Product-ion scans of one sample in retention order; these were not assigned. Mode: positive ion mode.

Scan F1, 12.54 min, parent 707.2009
above 70% of base peak: 184.0733	705.4344
30-70%: 134.9810	223.0642	285.0132	299.0600	355.0615	357.0769	361.0248	705.5117

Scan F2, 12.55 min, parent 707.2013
above 70% of base peak: 357.0707
30-70%: 225.0569	285.0108	299.0673	355.0735	356.0731	359.0294	360.0395	361.0323	431.0883

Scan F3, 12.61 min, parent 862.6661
above 70% of base peak: 264.2675
30-70%: 520.5060
10-30%: 265.2703	282.2783	521.5076
below 10%: 252.2672	490.4956	502.4930	844.6033	845.6052

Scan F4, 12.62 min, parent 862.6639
above 70% of base peak: 264.2677
30-70%: 520.5070
10-30%: 265.2715	282.2780	521.5106
below 10%: 252.2687	283.2816	502.4962	503.5023	844.6102

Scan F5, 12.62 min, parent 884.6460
above 70% of base peak: 494.3253
10-30%: 341.2853	357.2760	495.3320
below 10%: 318.1746	323.2759	492.3023	850.5648	868.6000	882.6196

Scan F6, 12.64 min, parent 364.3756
above 70% of base peak: 308.2904
10-30%: 109.0677	112.0761	126.0685	140.1019	164.1382	309.2960

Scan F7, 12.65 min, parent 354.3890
above 70% of base peak: 284.2899
10-30%: 95.0835	285.3040
below 10%: 128.1052	283.1967

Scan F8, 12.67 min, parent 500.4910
above 70% of base peak: 210.2225	228.2340
30-70%: 482.4572
10-30%: 198.2256	229.2372	254.2519	272.2510	464.4427	483.4611
below 10%: 237.2239

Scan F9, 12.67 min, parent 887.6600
above 70% of base peak: 494.3269
30-70%: 495.3256	884.6086	885.6191
10-30%: 357.2747	358.2849
below 10%: 135.1195	154.0530	341.2801	496.3243

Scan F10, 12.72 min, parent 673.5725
above 70% of base peak: 355.2628
30-70%: 309.2580	337.2527
10-30%: 245.1535	310.2619	356.2651
below 10%: 215.1817	227.1427	338.2572	357.2737

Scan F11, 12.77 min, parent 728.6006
above 70% of base peak: 276.2697
10-30%: 259.2402	264.2664	277.2714	530.5066
below 10%: 272.2563	294.2784	368.3141	531.4996	532.5035

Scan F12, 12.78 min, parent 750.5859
above 70% of base peak: 309.2573	355.2619	575.4974	709.3732
30-70%: 111.1091	135.1131	137.1338	204.1110	342.2836	344.2868

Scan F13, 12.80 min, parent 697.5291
above 70% of base peak: 262.2522
30-70%: 401.2674	695.5203
10-30%: 263.2588	280.2661	402.2713	500.4838	518.4959
below 10%: 250.2428	321.2554

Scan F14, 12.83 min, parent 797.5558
above 70% of base peak: 519.2919
30-70%: 520.2969	538.5134
10-30%: 342.2779	386.3005	433.2304	476.2744	539.5297	629.4697	795.5541

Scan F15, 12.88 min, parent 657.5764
above 70% of base peak: 357.2788
10-30%: 261.1855	358.2817
below 10%: 147.1157	175.1483	201.1626	215.1786	243.2110	247.1698	249.1864

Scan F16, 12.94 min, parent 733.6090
above 70% of base peak: 357.2780
10-30%: 195.1390	249.1870	358.2802
below 10%: 243.2051	245.2294	261.1765	263.1981	359.2851	552.5355

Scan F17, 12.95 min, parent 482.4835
above 70% of base peak: 208.2048
30-70%: 236.2366	264.2698
10-30%: 209.2131	226.2181	265.2713	282.2758
below 10%: 196.2053	228.2279	252.2652

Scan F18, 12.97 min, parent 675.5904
above 70% of base peak: 357.2790
10-30%: 339.2682	358.2814
below 10%: 135.1171	209.1507	215.1797	235.1699	247.1715	261.1875	275.1976

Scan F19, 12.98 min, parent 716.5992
above 70% of base peak: 264.2687
10-30%: 252.2700	265.2713	282.2780	518.4902	519.4922	536.5057
below 10%: 272.2630	520.5130	537.5089

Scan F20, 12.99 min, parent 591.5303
above 70% of base peak: 310.3112
10-30%: 123.1156	261.2204	309.3259	311.3106	313.2712	327.3384	335.2593
below 10%: 243.2125	262.2261

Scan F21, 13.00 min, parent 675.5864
above 70% of base peak: 357.2786
10-30%: 247.1682	358.2827
below 10%: 147.1151	161.1321	221.1537	265.2567	275.1997	339.2686	359.2824

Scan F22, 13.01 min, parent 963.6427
above 70% of base peak: 683.3640
30-70%: 820.4499
10-30%: 801.5511

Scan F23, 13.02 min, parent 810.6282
above 70% of base peak: 492.3109
30-70%: 184.0720	493.3142
10-30%: 236.0945	339.2728	494.3195
below 10%: 135.1161	149.1295	321.2548	384.2225

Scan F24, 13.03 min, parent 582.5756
above 70% of base peak: 264.2689
10-30%: 265.2716	282.2785
below 10%: 107.0840	128.1078	252.2707	277.2168	283.2913	475.9868	558.0053

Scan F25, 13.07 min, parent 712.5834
above 70% of base peak: 414.2986
10-30%: 147.1168	215.1790	229.1572	243.2145	339.2673	340.2693	415.3069	431.2410
below 10%: 321.2502

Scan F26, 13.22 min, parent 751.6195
above 70% of base peak: 357.2800
10-30%: 215.1796	358.2827
below 10%: 195.0612	221.1534	243.2169	275.2021	339.2687	345.1669	359.2965

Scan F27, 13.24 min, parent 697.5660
above 70% of base peak: 414.3051
30-70%: 201.1621	323.2532	401.2670
10-30%: 158.0796	215.1826	225.1657	321.2441	340.2685	415.3006

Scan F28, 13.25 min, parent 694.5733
above 70% of base peak: 414.2995
30-70%: 321.2531	339.2676	357.2786	415.3025
10-30%: 190.8999	201.1602	215.1796	323.2542	358.2893

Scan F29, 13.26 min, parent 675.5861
above 70% of base peak: 357.2789
10-30%: 339.2686	358.2827
below 10%: 195.1371	215.1801	247.1705	247.2420	261.1846	265.2523	283.2640

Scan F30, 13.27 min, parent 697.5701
above 70% of base peak: 323.2563
30-70%: 414.3000
10-30%: 135.1182	321.2570	324.2657	339.2720	357.2774	397.2673	401.2656	415.3033

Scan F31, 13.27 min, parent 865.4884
above 70% of base peak: 697.5369
30-70%: 698.5377
10-30%: 699.5366
below 10%: 323.2633	379.2964	397.2732	697.4121	698.4456	700.5419	863.6318

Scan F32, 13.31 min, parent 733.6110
above 70% of base peak: 357.2782
30-70%: 359.2945
10-30%: 149.1324	195.1374	221.1539	358.2827	360.2971
below 10%: 177.1621	249.1867	339.2700

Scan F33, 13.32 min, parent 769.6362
above 70% of base peak: 357.2781
30-70%: 359.2922
10-30%: 149.1284	358.2827	415.2863	715.5715	716.5659
below 10%: 175.1507	177.1624	357.2320

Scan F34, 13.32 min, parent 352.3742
above 70% of base peak: 86.0955
10-30%: 108.0816

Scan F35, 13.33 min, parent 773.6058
above 70% of base peak: 415.2830
30-70%: 358.2789	416.2838
10-30%: 184.0735	342.2954	357.2724	360.3028	433.2894	606.4136	771.5573

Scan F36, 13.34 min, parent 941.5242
above 70% of base peak: 773.5706
30-70%: 774.5692
10-30%: 775.5789
below 10%: 191.9060	415.2812	773.4190	774.4883	776.5818	895.4774	896.4745

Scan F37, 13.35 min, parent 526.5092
above 70% of base peak: 236.2374
10-30%: 224.2383	237.2396	254.2511
below 10%: 95.0867	109.1005	135.1162	225.2411	238.2328	490.4525

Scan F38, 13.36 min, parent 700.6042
above 70% of base peak: 264.2688
10-30%: 252.2680	265.2705	282.2805
below 10%: 283.2809	502.4995	520.5090	521.5126	682.5579	697.5295

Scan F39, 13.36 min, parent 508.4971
above 70% of base peak: 236.2371
10-30%: 224.2363	237.2406	254.2457
below 10%: 82.0680	93.0689	108.0494	225.2400

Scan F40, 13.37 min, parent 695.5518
above 70% of base peak: 321.2409
10-30%: 322.2465
below 10%: 175.1462	215.1835	235.1685	264.2658	282.2812	401.2816	524.4984

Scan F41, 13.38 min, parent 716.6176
above 70% of base peak: 416.3170
30-70%: 323.2733	341.2839
10-30%: 342.2881	417.3211
below 10%: 135.1164	149.1298	177.1279	324.2805	357.2784

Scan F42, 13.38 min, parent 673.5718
above 70% of base peak: 299.2589	357.2791
10-30%: 141.1269	247.1690	253.2526	261.1884	281.2462	300.2622	339.2673	358.2821

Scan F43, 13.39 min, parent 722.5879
above 70% of base peak: 165.0876	385.2689	538.5157	539.5228	542.4864
30-70%: 81.0707	151.0794	175.1362	223.1698	429.1971

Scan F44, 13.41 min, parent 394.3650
above 70% of base peak: 134.0958
30-70%: 322.2545
10-30%: 81.0691	323.2603

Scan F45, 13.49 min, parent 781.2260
above 70% of base peak: 301.0572	355.0697	357.0676
30-70%: 223.0617	285.0075	299.0479	299.0664	356.0668	361.0251	373.0924

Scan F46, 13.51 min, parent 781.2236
above 70% of base peak: 355.0689	357.0704
30-70%: 223.0642	299.0620	301.0602	356.0716	359.0309	360.0296	361.0274
10-30%: 300.0631

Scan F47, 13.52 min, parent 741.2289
above 70% of base peak: 299.0624
30-70%: 167.0548	239.0949	359.0289
10-30%: 225.0435	281.0514	300.0627	355.0686	360.0286	415.0362

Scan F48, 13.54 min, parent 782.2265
above 70% of base peak: 357.0691
30-70%: 223.0628	299.0621	300.0624	301.0564	355.0697	356.0732	358.0693	359.0313	361.0266

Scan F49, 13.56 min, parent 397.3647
above 70% of base peak: 109.0643
10-30%: 97.0631	147.1164
below 10%: 105.0696	109.0976	149.1292	227.1846	267.2024	281.2244	299.2335

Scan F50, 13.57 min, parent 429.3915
above 70% of base peak: 165.0897
30-70%: 191.1052
10-30%: 149.0954	163.1089	175.1140	177.0916	205.1199	219.1405	427.3024
below 10%: 201.1276

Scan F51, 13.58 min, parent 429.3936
above 70% of base peak: 165.0912
10-30%: 149.0937	163.1128	177.0905	187.1138	191.1067	205.1222	219.1400
below 10%: 166.0923	233.1542

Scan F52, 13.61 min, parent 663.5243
above 70% of base peak: 421.2670	576.4606
30-70%: 422.2739	435.2809	495.2621	577.4610	645.4819
10-30%: 284.8108	334.2409	531.4707

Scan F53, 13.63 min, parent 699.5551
above 70% of base peak: 417.2614
10-30%: 418.2700	697.5031
below 10%: 195.0010	269.1859	315.2275	401.2643	419.2568	597.4933

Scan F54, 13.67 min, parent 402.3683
above 70% of base peak: 137.0580	177.0915
30-70%: 138.0668
10-30%: 136.0517	163.0761
below 10%: 149.0619	150.0689	151.0727	164.0785	178.0927

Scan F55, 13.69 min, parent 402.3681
above 70% of base peak: 137.0589	177.0908
30-70%: 136.0508	138.0657
10-30%: 150.0654	163.0758	178.0945
below 10%: 107.0482	121.0646	191.1080

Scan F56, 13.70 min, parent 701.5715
above 70% of base peak: 401.2647
10-30%: 402.2668	417.2633	641.5037	699.5179
below 10%: 195.0093	284.2955	341.2465	401.2052	642.5304

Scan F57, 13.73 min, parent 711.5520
above 70% of base peak: 414.3007
30-70%: 201.1605	339.2701	349.2375	454.2892	651.5017
10-30%: 175.1390	203.1803	445.2901	455.2924

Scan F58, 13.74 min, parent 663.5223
above 70% of base peak: 421.2673	576.4589
30-70%: 577.4608
10-30%: 128.0304	334.2369	403.2540	421.2175	422.2708	558.4505	645.4793

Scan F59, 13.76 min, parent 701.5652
above 70% of base peak: 401.2662
10-30%: 402.2681
below 10%: 125.0203	323.2554	403.2747	522.5255	599.5019	641.5024	698.5078	699.5154

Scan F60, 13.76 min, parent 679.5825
above 70% of base peak: 301.2530
30-70%: 113.0589
10-30%: 121.0997	219.2111	283.2422	302.2544	319.2625
below 10%: 145.1004	205.1597	223.1666

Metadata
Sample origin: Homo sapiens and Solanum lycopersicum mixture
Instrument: maXis
Material: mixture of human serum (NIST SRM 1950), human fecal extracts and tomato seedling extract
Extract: 70/30 methanol/water, SPE Oasis HLB
Serum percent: 0
Project: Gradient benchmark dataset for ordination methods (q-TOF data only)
